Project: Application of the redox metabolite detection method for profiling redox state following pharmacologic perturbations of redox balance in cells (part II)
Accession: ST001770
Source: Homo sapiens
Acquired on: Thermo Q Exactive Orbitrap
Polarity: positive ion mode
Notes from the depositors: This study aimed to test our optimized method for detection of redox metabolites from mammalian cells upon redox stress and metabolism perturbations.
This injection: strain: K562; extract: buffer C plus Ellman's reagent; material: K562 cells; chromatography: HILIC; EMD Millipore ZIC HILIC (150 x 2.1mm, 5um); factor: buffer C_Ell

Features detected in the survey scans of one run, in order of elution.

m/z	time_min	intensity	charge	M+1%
876.569	19.84	7.8e4	-	-
898.548	19.84	6.2e4	-	-
815.567	19.84	5.1e4	-	-
757.600	19.84	4.8e4	-	-
172.919	19.88	1.8e5	-	-
176.887	19.88	6.9e4	-	-
288.006	19.95	8.4e4	-	-
807.579	19.95	4.9e4	-	-
198.923	19.99	2.6e5	-	-
232.040	19.99	2.4e5	-	-
222.108	20.02	6.2e4	-	-
542.691	20.13	6.2e4	-	-
476.718	20.13	6.2e4	-	-
376.802	20.13	5.8e4	-	-
482.752	20.13	5.4e4	-	-
291.640	20.13	5.2e4	-	-
458.749	20.13	4.9e4	-	-
382.795	20.17	9.6e4	-	-
294.857	20.17	6.2e4	-	-
340.804	20.17	6.1e4	-	-
544.752	20.17	5.5e4	-	-
460.745	20.17	5.5e4	-	-
282.839	20.21	3.9e5	-	-
320.836	20.21	9.5e4	-	-
284.837	20.21	8.4e4	-	-
404.777	20.21	7.7e4	-	-
316.815	20.21	6.2e4	-	-
234.833	20.21	5.8e4	-	-
520.708	20.21	5.1e4	-	-
442.774	20.21	4.6e4	-	-
444.770	20.21	4.6e4	-	-
322.832	20.24	1.4e5	-	-
212.912	20.24	8.2e4	-	-
360.829	20.24	5.4e4	-	-
238.891	20.28	1.1e5	-	-
300.841	20.28	6.2e4	-	-
200.894	20.32	1.8e5	-	-
156.042	20.32	7.0e4	-	-
218.860	20.32	6.4e4	-	-
196.878	20.35	8.5e4	-	-
304.862	20.35	6.4e4	-	-
388.803	20.35	4.7e4	-	-
144.927	20.39	8.6e5	-	-
266.865	20.39	1.9e5	-	-
156.945	20.39	1.5e5	-	-
196.938	20.39	1.2e5	-	-
306.858	20.39	8.0e4	-	-
234.870	20.39	7.2e4	-	-
146.925	20.39	7.2e4	-	-
222.917	20.43	6.9e4	-	-
178.903	20.43	6.7e4	-	-
290.884	20.46	5.0e4	-	-
128.953	20.57	4.8e5	-	-
139.018	20.68	4.8e4	-	-
128.953	20.75	5.8e5	-	-
